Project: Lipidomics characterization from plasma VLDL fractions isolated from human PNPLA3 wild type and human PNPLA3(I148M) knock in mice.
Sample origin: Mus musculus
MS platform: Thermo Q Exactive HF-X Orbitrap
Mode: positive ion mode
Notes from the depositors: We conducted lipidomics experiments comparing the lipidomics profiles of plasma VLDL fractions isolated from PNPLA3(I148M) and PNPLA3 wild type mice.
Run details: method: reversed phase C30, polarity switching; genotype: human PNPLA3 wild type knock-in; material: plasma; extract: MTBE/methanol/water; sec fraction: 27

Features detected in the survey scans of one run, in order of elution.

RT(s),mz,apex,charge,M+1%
1328,994.0715,2.6e5,-,-
1328,223.1175,2.5e5,-,-
1328,227.1004,2.4e5,-,-
1328,859.7618,2.4e5,-,-
1328,291.2538,2.3e5,-,-
1328,986.8902,2.3e5,-,-
1328,791.6902,2.1e5,-,-
1328,933.8596,2.1e5,-,-
1328,345.1885,2.0e5,-,-
1328,302.2338,1.8e5,-,-
1328,249.1560,1.7e5,-,-
1328,381.3402,1.7e5,-,-
1328,745.6576,6.5e5,1,48
1328,512.4163,3.1e5,-,-
1328,299.1826,3.0e5,-,-
1328,255.1816,2.8e5,-,-
1328,266.1729,2.7e5,-,-
1328,392.3136,2.4e5,-,-
1328,717.7243,2.4e5,-,-
1328,207.0855,2.3e5,-,-
1328,430.3645,1.9e5,-,-
1328,966.0397,1.8e5,-,-
1329,408.3088,8.2e5,1,34
1329,250.1778,7.0e5,-,-
1329,721.5866,5.6e5,-,-
1329,751.5182,5.3e5,1,53
1329,406.3295,3.0e5,-,-
1329,1021.1002,2.8e5,-,-
1329,924.8442,2.5e5,-,-
1329,725.6883,2.3e5,-,-
1329,745.7553,2.2e5,1,62
1329,365.1363,2.1e5,-,-
1329,443.3345,2.0e5,-,-
1329,551.2411,1.9e5,-,-
1329,266.1477,1.8e5,-,-
1329,261.0659,1.7e5,-,-
1329,320.2561,1.7e5,-,-
1329,1071.9407,1.7e5,-,-
1330,305.2473,1.1e6,1,23
1330,1005.8584,8.2e5,1,69
